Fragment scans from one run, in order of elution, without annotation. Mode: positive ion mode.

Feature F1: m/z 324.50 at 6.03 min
59.0530[18]
98.9820[20]
111.1165[18]
112.8944[31]
114.8921[33]
121.0939[19]
131.0555[37]
133.0858[25]
149.0201[19]
151.0947[19]
152.0621[20]
159.0834[15]
173.1284[100]
175.0978[16]
185.1623[19]
195.1083[26]
197.9267[19]
199.1660[24]
225.0931[24]
227.1474[18]
251.0267[22]
280.1009[18]
281.2739[23]
301.1341[73]
302.1489[16]
302.1975[20]
305.1483[16]
307.1356[27]
309.1044[21]
313.2763[27]
316.0871[20]
317.1115[60]
317.1978[24]
318.1800[30]
321.1181[79]
322.1733[31]

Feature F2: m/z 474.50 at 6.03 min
73.0458[7]
112.8938[7]
147.0640[19]
149.0452[9]
173.1302[6]
207.0325[16]
221.0836[19]
223.0616[7]
281.0513[8]
295.1067[21]
296.1033[7]
297.1054[7]
324.9821[8]
341.0168[91]
342.0161[24]
343.0122[22]
369.1169[13]
429.0837[64]
430.0868[24]
431.0873[18]
432.0880[6]
443.1461[7]
445.1198[100]
446.1194[48]
447.1159[24]
448.1052[8]
451.1812[14]
453.3616[9]
459.1787[12]
461.1617[15]
462.1501[16]
463.1528[8]
464.1557[14]
467.2043[7]
469.2242[7]
471.1961[13]

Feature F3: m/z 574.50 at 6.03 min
71.0835[38]
95.0867[66]
112.8958[86]
114.8934[87]
148.0670[33]
173.1286[53]
195.1151[50]
207.0349[39]
212.8409[78]
221.0778[100]
222.0848[93]
223.0919[80]
233.0690[89]
249.0379[35]
259.1235[29]
281.0561[30]
282.0466[30]
282.2767[45]
284.2852[60]
304.7474[71]
320.7047[48]
340.0168[49]
343.0154[33]
355.0459[34]
369.0802[51]
390.7939[71]
534.1743[41]
550.4662[42]
551.2286[84]
551.4872[42]
553.1467[42]
553.2050[63]
557.2496[63]
558.3168[63]
562.3685[63]
572.3285[43]

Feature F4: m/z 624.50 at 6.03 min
112.8972[11]
147.0676[6]
207.0316[14]
221.0876[21]
267.0016[20]
281.0515[26]
282.0570[7]
326.9748[8]
341.3070[12]
355.0658[99]
356.0755[37]
357.0653[26]
358.0703[8]
369.1046[6]
371.1151[9]
373.1061[7]
402.9813[5]
429.0810[6]
569.3005[6]
577.7129[6]
601.3575[6]
603.5308[8]
605.5586[9]
606.4277[5]
608.5370[5]
610.1818[100]
611.1854[90]
612.1852[72]
613.1852[44]
614.1888[12]
614.3127[5]
616.2094[5]
617.4046[19]
618.3959[14]
619.2932[5]
619.4149[6]

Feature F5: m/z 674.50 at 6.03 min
112.8939[51]
114.8917[16]
211.0851[20]
221.0815[33]
254.8313[17]
281.0458[37]
295.0940[14]
320.7170[22]
341.0125[79]
342.0166[54]
355.0706[70]
356.0800[23]
358.0538[21]
383.2373[21]
383.3064[16]
429.0630[34]
429.0974[100]
430.1025[34]
431.0793[43]
432.0934[23]
456.7567[35]
463.3691[24]
470.6692[24]
496.3824[18]
612.5534[14]
622.9288[14]
655.3591[60]
657.4787[14]
659.3993[28]
661.2210[28]
665.5349[14]
668.2518[21]
669.2817[21]
670.1600[32]
672.2077[21]
672.6728[28]

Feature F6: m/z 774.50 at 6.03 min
112.8931[23]
114.8936[7]
211.0768[5]
281.0457[17]
320.7187[6]
341.0149[12]
355.0831[6]
356.0809[14]
429.0810[26]
467.3875[11]
493.4046[22]
496.4107[15]
538.4717[16]
558.8856[6]
572.9108[24]
633.9103[8]
678.3693[9]
751.4401[18]
752.3501[14]
754.6100[41]
758.2189[100]
758.4905[14]
759.2357[46]
759.5605[9]
760.2242[88]
761.2073[7]
761.2389[28]
762.2016[28]
762.6042[30]
763.3249[19]
764.0625[14]
764.6599[9]
764.7419[5]
765.6052[19]
768.3194[23]
768.6443[28]

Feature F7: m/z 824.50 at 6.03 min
112.8925[9]
114.8920[7]
211.0801[9]
355.0651[14]
357.0791[8]
429.0810[11]
504.0860[6]
538.5751[10]
551.4924[10]
552.6619[13]
558.8919[28]
572.9158[23]
577.5194[10]
589.4965[13]
610.5034[10]
628.4638[21]
654.4875[11]
672.4628[16]
684.4593[7]
686.4374[25]
688.4183[27]
700.8123[15]
706.4088[15]
771.6895[15]
773.8857[15]
791.8930[100]
792.8989[37]
806.3136[12]
809.7298[8]
811.5995[12]
812.3592[48]
813.8270[38]
813.8887[28]
814.3416[8]
815.8657[8]
816.5031[16]

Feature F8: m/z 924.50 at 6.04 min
112.8930[10]
114.8916[17]
211.0895[13]
274.0965[12]
355.0767[15]
558.6172[13]
605.5795[35]
606.5564[9]
698.4665[19]
740.2593[15]
740.2999[15]
741.2663[15]
742.2664[15]
776.3571[20]
808.5126[15]
846.3500[21]
850.2740[21]
852.3301[16]
870.3175[16]
871.3302[26]
892.2726[21]
902.2898[21]
902.4255[11]
904.0808[21]
904.2932[11]
904.8347[59]
906.2684[100]
907.2446[24]
910.2614[35]
911.3011[16]
912.2179[11]
914.2120[30]
918.6014[22]
919.8773[22]
921.0341[22]

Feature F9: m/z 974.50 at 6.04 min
112.8980[14]
114.8929[12]
320.7101[9]
516.7568[11]
626.4988[12]
741.2586[10]
758.3813[10]
772.4077[10]
813.8660[36]
830.3704[7]
876.3188[11]
936.9990[11]
944.3768[13]
944.8484[11]
945.3930[30]
951.4886[15]
952.2903[7]
952.3992[11]
952.8351[11]
953.9863[11]
955.3171[7]
955.7362[7]
956.1597[11]
956.4174[15]
960.4922[15]
963.3567[19]
964.0011[11]
966.3458[100]
967.3093[69]
968.2502[11]
968.3339[53]
969.9867[26]
970.3782[11]
971.5972[8]
972.1255[8]
972.7949[15]

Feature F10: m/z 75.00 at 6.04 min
51.0224[5]
53.0009[21]
53.0373[7]
55.0520[5]
56.0451[3]
57.0576[10]
58.0282[2]
59.0488[100]
60.0461[15]
61.0260[5]
61.0388[5]
68.0441[2]
69.0438[19]
70.0613[4]
72.0805[5]

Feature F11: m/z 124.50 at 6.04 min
55.0532[10]
56.0486[5]
57.0711[6]
58.0637[70]
59.0478[32]
59.0723[14]
60.0495[8]
61.0276[7]
65.0378[21]
67.0523[9]
69.0327[5]
70.0645[11]
72.0807[9]
73.0638[11]
77.0376[15]
79.0540[8]
81.0672[7]
84.9586[5]
91.0534[13]
93.0412[6]
95.0484[9]
98.0582[22]
100.0749[9]
103.0550[13]
104.0639[6]
107.0784[4]
109.0082[5]
109.0698[7]
109.0987[4]
114.0901[5]
118.0844[100]
119.0882[9]
120.0787[9]
121.0271[13]
121.0812[9]
122.0917[9]

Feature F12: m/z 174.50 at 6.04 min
58.0670[3]
59.0586[3]
69.0700[5]
70.0661[9]
71.0638[2]
73.0647[3]
77.0388[3]
79.0547[2]
86.0968[34]
97.0646[3]
98.0611[25]
99.0629[3]
100.0744[3]
103.0541[5]
105.0694[11]
107.0522[3]
118.0399[2]
120.0811[14]
125.1088[14]
126.0916[100]
127.0950[5]
127.1234[31]
128.1255[3]
132.1043[9]
133.0657[19]
134.0669[2]
135.0445[3]
143.1177[7]
149.0240[6]
152.0669[3]
155.1171[4]
156.1013[11]
157.1006[2]
161.0974[3]
162.1140[6]
163.0394[4]

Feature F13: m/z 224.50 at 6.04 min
59.0597[33]
69.0695[19]
77.0367[19]
85.0266[100]
93.0680[22]
111.1155[24]
115.0535[21]
126.0911[20]
127.1089[22]
129.0692[21]
138.0542[54]
145.0645[19]
149.0222[73]
152.0630[17]
153.0793[28]
159.0675[25]
160.0757[50]
161.0818[20]
163.0846[20]
165.0518[28]
173.0816[45]
173.1288[24]
177.1260[28]
185.1281[36]
195.1204[18]
198.0760[38]
205.1591[94]
206.1616[28]
207.1125[34]
208.1360[28]
211.0868[23]
217.1029[36]
217.1683[25]
218.1248[28]
219.1726[22]
220.1810[24]

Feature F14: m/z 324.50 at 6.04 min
98.9849[29]
103.0529[24]
112.8940[35]
120.0799[25]
130.0568[28]
133.0695[23]
147.0404[25]
147.1129[22]
149.0615[24]
151.0968[33]
159.0891[31]
169.0489[24]
173.1300[100]
190.0821[33]
195.1190[63]
197.9249[51]
199.0754[26]
199.1691[25]
205.1586[23]
252.9980[29]
275.0981[24]
291.1633[23]
293.1172[56]
299.2006[49]
301.1343[80]
302.1336[29]
302.1937[43]
305.1245[38]
305.1542[25]
308.0889[32]
309.2202[32]
317.1039[79]
318.1745[25]
321.1171[92]
321.9012[22]
322.1671[28]

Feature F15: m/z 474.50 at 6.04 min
73.0450[10]
112.8937[10]
147.0620[18]
149.0448[13]
207.0302[19]
221.0831[24]
222.0844[8]
281.0433[9]
295.1020[9]
324.9742[6]
336.1452[6]
341.0166[91]
342.0131[26]
343.0134[25]
355.0702[13]
369.1175[15]
370.1250[8]
371.1079[8]
429.0856[50]
430.0908[27]
431.0857[17]
443.1370[6]
444.1316[9]
445.1151[100]
446.1218[42]
447.1150[21]
448.1168[9]
449.1138[9]
453.1866[12]
459.1718[11]
461.2527[7]
462.1506[19]
463.1351[8]
465.1292[12]
467.2013[8]
469.1993[11]

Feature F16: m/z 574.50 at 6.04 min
112.8932[94]
207.0320[37]
209.0333[20]
221.0848[57]
222.0778[64]
223.0739[21]
233.0706[29]
282.0371[32]
296.0955[24]
302.7312[50]
319.1476[34]
341.3227[44]
355.0736[27]
356.0646[36]
369.1275[27]
370.1228[50]
378.2387[37]
383.3036[37]
433.8625[39]
436.0921[30]
442.1824[30]
469.1080[20]
551.1556[44]
551.2275[61]
551.5336[44]
552.2834[44]
553.2084[100]
554.2100[56]
554.5193[33]
555.2112[33]
555.5107[56]
555.5307[33]
561.2301[34]
561.2772[23]
564.0811[22]
569.2110[45]

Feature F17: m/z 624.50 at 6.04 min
112.8964[7]
114.8958[4]
221.0863[17]
233.0619[3]
266.9980[11]
281.0518[9]
282.0543[3]
283.0483[6]
295.1033[14]
297.1043[5]
320.7202[3]
324.1472[6]
326.9714[3]
355.0692[63]
356.0750[25]
357.0697[22]
358.0742[5]
369.1249[7]
400.9836[12]
415.0320[5]
489.0659[7]
562.7469[4]
600.3862[4]
602.3206[4]
603.5482[4]
607.2177[7]
608.3346[7]
610.1896[100]
611.1905[55]
612.1830[44]
613.1804[31]
613.5535[4]
614.1701[6]
614.4003[4]
615.2126[4]
617.4003[14]

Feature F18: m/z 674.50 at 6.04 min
112.8963[25]
114.8930[27]
147.0672[32]
207.0386[37]
221.0851[58]
295.1040[18]
304.7467[18]
341.0216[75]
342.0273[53]
343.0233[14]
344.0127[38]
355.0756[47]
369.1236[15]
381.2907[15]
383.3147[46]
399.2705[26]
400.9779[16]
406.7435[21]
429.0919[100]
430.0899[54]
434.0743[22]
467.3675[17]
492.5732[23]
550.9899[43]
551.5118[24]
650.6130[20]
652.2641[20]
652.6786[26]
655.3809[87]
656.3389[20]
657.3375[20]
659.2180[27]
661.3735[13]
661.5152[20]
665.5203[60]
667.6168[20]

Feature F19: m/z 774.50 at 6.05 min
112.8975[54]
114.8911[18]
211.0826[18]
219.0248[13]
221.0790[24]
281.0532[18]
282.0450[14]
283.0483[6]
320.7137[6]
409.0709[7]
420.6830[11]
429.0985[7]
430.0937[15]
457.3636[8]
465.3807[31]
467.3706[30]
495.4106[8]
504.0860[20]
507.3794[12]
509.3822[31]
512.8687[8]
536.5690[25]
551.4954[30]
572.9334[13]
591.3563[9]
735.6212[20]
753.3846[20]
754.6566[10]
756.6365[20]
758.2260[100]
758.4478[25]
759.2219[95]
760.2379[60]
761.2233[15]
765.6638[15]
768.4251[25]

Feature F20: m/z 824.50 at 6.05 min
112.8953[11]
114.8927[8]
211.0869[4]
355.0679[16]
356.0711[5]
364.6981[5]
520.5731[8]
523.4543[6]
551.5031[23]
552.5114[9]
554.5339[3]
577.5214[4]
610.5139[9]
626.5044[7]
630.4728[16]
668.4891[9]
704.5146[7]
726.4116[5]
736.4526[7]
773.8605[7]
773.8959[5]
774.8469[5]
791.8709[100]
792.8589[37]
792.8898[21]
806.6489[4]
808.7175[10]
808.9146[8]
810.7392[15]
813.3828[5]
813.5801[8]
813.7896[8]
813.8358[20]
814.8737[18]
822.7375[10]
824.5046[5]

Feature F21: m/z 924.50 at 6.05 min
112.8950[14]
114.8929[19]
211.0851[27]
233.0673[14]
429.0927[16]
512.5553[14]
720.4937[17]
723.2468[19]
724.2437[17]
740.2809[19]
740.3477[21]
741.2748[17]
778.3574[17]
780.3461[31]
836.3610[18]
852.3102[69]
860.2935[41]
869.3250[46]
870.3268[100]
875.4370[18]
876.2728[19]
882.4624[19]
882.5463[19]
885.4014[23]
902.3492[19]
908.2375[33]
909.2487[21]
910.3300[45]
910.4146[14]
911.4161[19]
913.7369[19]
916.0948[19]
916.2060[36]
919.4276[38]
921.4628[19]
922.3032[24]

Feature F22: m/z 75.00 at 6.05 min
51.0198[2]
53.0013[8]
53.0385[3]
55.0526[2]
56.0522[3]
58.8715[3]
59.0484[100]
60.0481[9]
60.0797[3]
61.0341[9]
69.0426[18]
70.0639[5]
72.0791[6]
73.0638[3]

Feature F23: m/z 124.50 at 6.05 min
55.0552[8]
57.0670[6]
58.0654[73]
59.0481[40]
59.0713[17]
60.0452[6]
60.0789[5]
65.0390[19]
67.0525[5]
68.0495[6]
69.0689[5]
70.0665[11]
71.0501[6]
71.0694[5]
72.0777[11]
73.0641[10]
77.0381[13]
79.0545[8]
80.0510[8]
84.0442[5]
91.0542[15]
92.0526[6]
93.0610[9]
97.0791[10]
98.0591[9]
100.0743[7]
105.0688[7]
107.0718[9]
113.0530[6]
114.0663[9]
115.0768[5]
118.0858[100]
119.0898[9]
120.0818[12]
121.0305[14]
122.0915[4]

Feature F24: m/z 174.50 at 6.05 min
55.0533[3]
59.0523[3]
69.0330[3]
69.0698[7]
70.0650[9]
71.0595[5]
73.0648[3]
79.0549[3]
86.0966[39]
97.0665[3]
98.0598[24]
99.0619[3]
100.0756[5]
103.0511[5]
105.0690[12]
120.0812[13]
121.0279[3]
121.0816[3]
125.1089[13]
126.0922[100]
127.0980[6]
127.1240[27]
129.0694[3]
132.1037[6]
133.0654[14]
134.0680[4]
135.0447[8]
143.1185[9]
144.0728[3]
149.0245[4]
152.0773[3]
156.1019[6]
157.0948[4]
162.1143[5]
163.0413[5]
167.1211[3]

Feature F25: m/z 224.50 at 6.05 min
59.0596[34]
69.0693[16]
85.0263[100]
91.0518[23]
93.0680[24]
111.1160[17]
117.0639[20]
126.0910[23]
133.0966[18]
138.0549[35]
149.0239[67]
149.0585[25]
153.0740[23]
155.0702[16]
159.0659[35]
160.0756[56]
165.0588[33]
166.0596[16]
173.0820[33]
173.1297[28]
177.0529[24]
177.1266[17]
185.1292[42]
195.1277[31]
198.0749[63]
201.1241[16]
205.0985[19]
205.1577[78]
207.1101[42]
208.1340[22]
211.0849[23]
216.0854[28]
217.1025[36]
218.1304[28]
220.1841[27]
222.1110[29]

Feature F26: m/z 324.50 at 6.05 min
85.0648[32]
98.9812[25]
111.1156[32]
112.8938[42]
114.8915[29]
121.0996[26]
131.0448[26]
133.0912[26]
138.0627[31]
147.1121[49]
149.0171[25]
149.0609[36]
152.0584[24]
173.1280[100]
175.0908[24]
177.1071[35]
195.1161[47]
197.9271[26]
199.1718[32]
203.0983[23]
209.1074[26]
217.1788[27]
230.0788[23]
264.0820[43]
297.0837[32]
301.1220[78]
302.1934[73]
303.1966[36]
306.1148[45]
307.1968[32]
310.0847[27]
317.1093[42]
318.1768[35]
321.1096[28]
321.1481[73]
322.1682[41]

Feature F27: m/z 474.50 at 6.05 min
73.0474[9]
147.0672[32]
207.0347[20]
207.1150[9]
221.0847[38]
222.0908[7]
223.0648[11]
281.0517[17]
295.0987[20]
296.1069[10]
296.1497[10]
324.9895[18]
341.0178[100]
342.0172[38]
343.0163[14]
369.1206[25]
371.1136[12]
429.0857[63]
430.0889[35]
431.0868[19]
445.1182[99]
446.1206[20]
447.1210[31]
451.1758[11]
453.1989[15]
455.1838[10]
459.1671[10]
462.1471[9]
462.2708[11]
463.1439[9]
463.2340[10]
463.4823[15]
467.1991[12]
469.1960[7]
469.2312[16]
471.2000[16]

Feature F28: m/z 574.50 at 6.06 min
112.8968[15]
114.8913[20]
137.1251[22]
207.0354[20]
221.0859[21]
223.0752[14]
244.7806[11]
249.0412[11]
267.2816[12]
277.2122[12]
281.0486[12]
284.3107[24]
296.2226[36]
306.7416[16]
313.2621[12]
317.1724[17]
322.7296[21]
400.2274[14]
418.6662[19]
540.4132[22]
550.2175[17]
551.2264[72]
551.5002[100]
552.4890[28]
553.2508[22]
553.4188[22]
553.5151[33]
556.3495[33]
557.3760[44]
558.2538[73]
559.1611[11]
559.2546[22]
559.3181[17]
561.3874[11]
567.2952[45]
571.2814[22]

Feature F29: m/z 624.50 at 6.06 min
112.8952[6]
114.8929[3]
149.0574[3]
221.0865[15]
222.0802[3]
223.0784[3]
267.0050[10]
267.9955[4]
268.9905[3]
281.0497[9]
282.0439[3]
296.1084[4]
297.0925[7]
339.2872[3]
355.0716[42]
356.0724[21]
357.0724[12]
359.0643[3]
373.0980[3]
400.9891[7]
415.0428[3]
577.5211[3]
600.3691[5]
603.5479[6]
605.6174[9]
608.3132[8]
610.1865[100]
610.5442[5]
611.1873[38]
612.1902[38]
613.1741[12]
614.1962[12]
617.4094[19]
618.4074[3]
620.2652[3]
620.5411[4]

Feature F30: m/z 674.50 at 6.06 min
73.0493[6]
112.8956[21]
114.8944[7]
116.8866[6]
173.1345[5]
192.1212[9]
207.0320[10]
211.0622[7]
221.0901[15]
226.0268[5]
281.0558[11]
296.0946[13]
304.7414[6]
324.7192[9]
341.0243[41]
342.0150[25]
355.0718[34]
356.0847[37]
365.0350[7]
383.3089[7]
386.0010[24]
429.0856[100]
430.1074[34]
431.0872[36]
489.0531[11]
641.1342[17]
653.2522[4]
655.3784[57]
656.4505[9]
661.3951[40]
663.4560[4]
667.2809[4]
668.2552[18]
670.8095[13]
671.5485[13]
672.5443[13]

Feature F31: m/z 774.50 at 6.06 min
112.8942[42]
114.8908[13]
185.0813[5]
211.0889[12]
222.9882[27]
281.0498[17]
282.0496[5]
299.0488[7]
341.0135[17]
342.0167[15]
415.0563[8]
429.0836[12]
447.2867[13]
453.3673[17]
463.3688[9]
495.4018[18]
503.1102[31]
509.3787[14]
558.8940[19]
572.8689[19]
750.6155[5]
751.6489[11]
754.6254[22]
757.2890[27]
757.8137[6]
758.2006[100]
758.4125[6]
759.2186[75]
759.3306[17]
760.2136[83]
760.3272[17]
761.2140[47]
763.6134[11]
767.6500[6]
768.4366[22]
771.1481[11]

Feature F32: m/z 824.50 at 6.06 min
112.8938[9]
114.8883[3]
211.0772[6]
355.0684[5]
356.0599[4]
424.6661[4]
533.9227[5]
549.4746[14]
551.5068[8]
552.5089[3]
558.8839[3]
558.9302[10]
572.8994[10]
572.9331[5]
614.4894[13]
630.4623[5]
642.4938[7]
670.4511[6]
674.4611[4]
686.7590[8]
690.4315[6]
716.4053[4]
722.4584[8]
773.8594[17]
791.8742[100]
792.8863[38]
795.2239[8]
796.7778[8]
800.6572[4]
813.4027[6]
813.7653[6]
813.8500[34]
814.8775[6]
816.3617[6]
822.7208[15]

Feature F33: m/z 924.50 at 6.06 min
112.8964[72]
114.8913[17]
211.0827[14]
386.0233[25]
510.5810[29]
662.4197[33]
706.4048[9]
740.2706[66]
741.3123[26]
742.2969[26]
742.7702[18]
748.3963[9]
776.3412[18]
836.2937[28]
852.2627[43]
854.3142[71]
869.3602[100]
870.3397[57]
902.8030[29]
904.2972[10]
906.2646[68]
906.4006[39]
907.8467[39]
908.2339[97]
909.2560[63]
912.4310[39]
913.2715[29]
913.6685[19]
918.2203[10]
920.4127[29]
922.0286[78]
922.6891[39]

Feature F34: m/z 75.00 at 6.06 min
53.0032[11]
53.0384[5]
56.0510[3]
58.0293[6]
59.0489[100]
60.0451[10]
61.0310[15]
69.0437[13]
70.0669[4]
73.0630[5]

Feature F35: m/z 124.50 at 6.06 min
55.0548[7]
58.0656[47]
59.0492[34]
59.0723[22]
61.0303[7]
65.0385[24]
69.0325[9]
70.0658[14]
72.0812[16]
73.0642[20]
77.0385[17]
79.0525[8]
86.0973[5]
91.0537[17]
92.0541[7]
93.0338[5]
93.0619[16]
97.0756[11]
98.0590[10]
100.0751[15]
100.1108[8]
103.0531[5]
104.0619[5]
105.0700[6]
107.0657[6]
108.0816[7]
109.0109[12]
115.0584[4]
115.0786[9]
117.0723[6]
118.0863[100]
119.0882[12]
120.0775[6]
121.0298[17]
121.0975[6]
122.0968[5]

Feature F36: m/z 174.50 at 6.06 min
59.0542[3]
69.0702[4]
70.0636[9]
86.0954[35]
87.0994[3]
91.0536[3]
97.0637[4]
98.0594[23]
100.0743[3]
103.0549[5]
105.0682[12]
107.0478[3]
115.0761[3]
116.0658[5]
118.0866[3]
120.0804[18]
121.0837[3]
125.1063[19]
126.0906[100]
127.0946[9]
127.1220[35]
132.1008[12]
133.0630[19]
134.0660[4]
135.0410[4]
135.1050[3]
138.0617[3]
143.1171[14]
149.0238[9]
155.1155[7]
156.1020[10]
157.0949[6]
162.1123[12]
163.0424[8]
167.1167[4]
170.0946[4]

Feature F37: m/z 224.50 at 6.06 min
59.0596[32]
77.0366[18]
85.0265[74]
86.0929[16]
91.0527[27]
93.0673[27]
126.0882[23]
128.0590[20]
129.0686[22]
133.1015[17]
138.0542[30]
149.0211[70]
153.0754[29]
155.0701[17]
159.0632[17]
160.0762[33]
165.0530[24]
173.0791[30]
173.1259[26]
177.0539[19]
177.1274[18]
185.1278[25]
198.0760[47]
199.0795[22]
203.0502[16]
203.1558[16]
205.1566[100]
206.1606[21]
207.1081[40]
211.0840[34]
216.0799[16]
217.1039[24]
218.1282[22]
219.1770[17]
220.1795[33]
222.1100[17]

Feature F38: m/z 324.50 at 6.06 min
84.0800[35]
87.0442[32]
112.8932[50]
114.8912[30]
123.1163[24]
130.0842[81]
131.0491[67]
140.0680[26]
147.1114[42]
149.0583[46]
151.0955[26]
157.0905[31]
162.0929[28]
170.0600[24]
173.1291[90]
174.9943[34]
177.0910[26]
195.1192[43]
197.9265[41]
199.1643[31]
219.1246[29]
279.0968[33]
301.1256[100]
302.1422[26]
302.1888[83]
305.1242[64]
307.1281[60]
307.1622[38]
310.1009[26]
311.0685[24]
313.1910[30]
316.1547[28]
317.1028[57]
318.1011[26]
321.0835[31]
321.1368[77]

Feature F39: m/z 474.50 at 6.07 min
73.0457[8]
112.8920[8]
147.0635[28]
149.0372[11]
207.0324[17]
221.0824[21]
222.0814[9]
223.0602[8]
225.0454[7]
281.0519[13]
295.1008[16]
324.9867[8]
325.9903[8]
341.0148[99]
342.0173[27]
343.0126[21]
345.0133[9]
369.1248[21]
370.1197[16]
371.1232[10]
429.0842[51]
430.0851[25]
431.0846[23]
445.1194[100]
446.1157[41]
447.1173[30]
448.1172[9]
451.4809[11]
455.1606[10]
460.1753[14]
461.1733[14]
462.1462[26]
463.1378[8]
463.3080[9]
464.1596[14]
470.2003[7]

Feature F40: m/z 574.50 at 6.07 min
112.8942[31]
208.0305[26]
221.0877[46]
222.0818[25]
223.0847[41]
246.7843[23]
284.2910[25]
285.2476[25]
296.1011[38]
299.2491[25]
302.7478[25]
304.7451[71]
306.7331[26]
313.2735[45]
326.2198[26]
370.1214[64]
371.1232[21]
515.5488[25]
525.5369[25]
534.2149[25]
539.4911[25]
550.2473[85]
551.2217[26]
556.3429[26]
556.4661[34]
558.2231[69]
558.2932[100]
559.2607[56]
560.3236[61]
560.3606[26]
565.0774[26]
565.4938[26]
567.2145[26]
567.5408[35]
569.2233[43]
569.3354[26]

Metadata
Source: Homo sapiens
MS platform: TripleTOF 5600+
Material: serum
Clinical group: NASH with hepatocellular carcinoma
Method: SWATH positive mode
Data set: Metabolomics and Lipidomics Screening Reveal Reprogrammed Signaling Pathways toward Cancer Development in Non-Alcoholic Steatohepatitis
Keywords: NASH, HCC, Cancer, Metabolomics
